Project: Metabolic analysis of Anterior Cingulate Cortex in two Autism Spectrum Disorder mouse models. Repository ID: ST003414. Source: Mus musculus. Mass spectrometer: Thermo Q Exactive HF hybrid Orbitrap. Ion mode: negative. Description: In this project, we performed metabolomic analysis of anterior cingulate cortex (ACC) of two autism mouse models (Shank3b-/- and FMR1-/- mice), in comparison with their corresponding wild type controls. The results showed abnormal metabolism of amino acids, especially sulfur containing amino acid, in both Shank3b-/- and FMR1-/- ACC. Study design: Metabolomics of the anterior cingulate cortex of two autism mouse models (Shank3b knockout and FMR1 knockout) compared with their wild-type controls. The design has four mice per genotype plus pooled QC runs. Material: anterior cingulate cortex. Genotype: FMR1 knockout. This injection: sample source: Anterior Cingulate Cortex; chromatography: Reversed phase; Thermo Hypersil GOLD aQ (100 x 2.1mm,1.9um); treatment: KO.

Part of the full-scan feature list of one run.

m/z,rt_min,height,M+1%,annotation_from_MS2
822.5666,14.62,1.8e6,-,
510.2926,14.62,1.4e6,-,
303.2489,14.63,2.0e7,26,
303.2005,14.63,1.5e7,-,
409.2579,14.63,9.0e6,26,
303.2710,14.63,7.5e6,-,
408.2614,14.63,4.2e6,-,
305.0892,14.63,3.0e6,-,
301.3935,14.63,3.0e6,-,
570.2851,14.63,2.1e6,-,
1111.8156,14.63,1.4e6,-,
639.4498,14.64,1.2e7,46,
479.1955,14.64,1.6e6,-,
285.2232,14.64,1.5e6,-,
480.1940,14.64,1.4e6,-,
303.2329,14.66,4.7e9,22,
625.4338,14.66,1.4e8,46,C35H61O9-
607.4744,14.66,5.2e7,44,
485.2836,14.66,3.0e7,34,
403.1592,14.66,1.4e7,34,
629.4575,14.66,1.2e7,46,
798.5678,14.66,6.4e6,53,
259.2432,14.66,6.2e6,23,
385.2363,14.66,5.9e6,28,
669.4418,14.66,5.9e6,39,
301.4006,14.66,4.6e6,-,
304.8378,14.66,3.5e6,-,
305.0794,14.66,3.2e6,-,
851.6462,14.66,3.0e6,56,
302.2906,14.66,2.9e6,-,
437.2507,14.66,2.8e6,-,
968.6348,14.66,2.2e6,81,
436.2540,14.66,2.1e6,-,
967.6347,14.66,1.8e6,-,
683.4566,14.66,1.6e6,69,
156.3589,14.66,1.5e6,-,
929.6229,14.66,1.5e6,87,
479.2118,14.66,1.4e6,-,
301.6417,14.67,2.5e6,-,
1110.8115,14.67,1.9e6,-,
384.2134,14.67,1.7e6,-,
523.2185,14.67,1.7e6,-,
1060.7944,14.67,1.5e6,56,
723.4165,14.67,1.5e6,67,
668.4438,14.67,1.3e6,-,
479.1417,14.67,1.3e6,-,
421.1183,14.68,3.2e6,27,
583.4741,14.68,1.6e6,-,
502.2947,14.68,1.6e6,-,
526.2946,14.68,1.4e6,-,LPE 22:5; C27H46NO7P [M-H]-
697.4724,14.68,1.3e6,-,
425.2588,14.69,9.3e6,24,
299.2592,14.69,2.6e6,-,
605.4565,14.69,1.9e6,-,
279.2333,14.71,7.9e8,20,
381.2141,14.71,1.2e8,23,
321.1929,14.71,3.3e7,17,
601.4339,14.71,2.7e7,45,
597.3059,14.71,1.0e7,30,LPI 18:1; C27H51O12P [M-H]-
452.2792,14.71,1.0e7,28,LPE 16:0; C21H44NO7P [M-H]-
388.2536,14.71,6.7e6,24,
301.2181,14.71,5.5e6,21,
615.4494,14.71,3.8e6,45,
100.9340,14.71,3.0e6,-,
361.2365,14.71,2.3e6,-,
365.2001,14.71,2.3e6,27,
461.2919,14.71,1.7e6,-,
419.2280,14.71,1.6e6,-,
335.2087,14.71,1.8e7,18,
866.5940,14.71,4.2e6,51,PC 38:5; C46H82NO8P [M+CH3COO]-
379.2155,14.71,3.2e6,21,
393.2314,14.71,2.5e6,-,
385.2577,14.71,1.9e6,-,
670.3956,14.71,1.7e6,29,
427.2015,14.71,1.7e6,25,
278.2493,14.71,1.5e6,-,
305.2493,14.73,8.4e6,-,
469.2851,14.73,4.2e6,23,
123.0123,14.73,1.6e6,-,C3H7O3S-
684.4114,14.73,1.5e6,-,
509.2896,14.76,8.9e6,28,
522.2848,14.76,8.0e6,26,C24H45NO9P-
489.2787,14.76,3.7e6,31,
513.3114,14.76,2.2e6,27,
604.3635,14.76,1.6e6,30,C30H55NO9P-
267.2336,14.78,5.5e7,16,
580.3633,14.78,7.9e6,-,C28H55NO9P-
816.5784,14.78,3.4e6,52,PC 34:2; C42H80NO8P [M+CH3COO]-
554.3470,14.79,1.1e8,28,
329.2492,14.79,5.7e7,23,
480.3110,14.79,8.0e6,24,
409.2364,14.79,6.0e6,23,
570.3423,14.79,3.2e6,31,
540.3319,14.79,2.7e6,29,
572.3008,14.79,2.6e6,37,C28H47NO9P-
1049.6821,14.79,1.8e6,47,
160.9359,14.81,4.0e6,-,
343.1410,14.81,1.6e6,21,
478.2950,14.82,1.6e7,26,
321.2111,14.82,6.3e6,18,
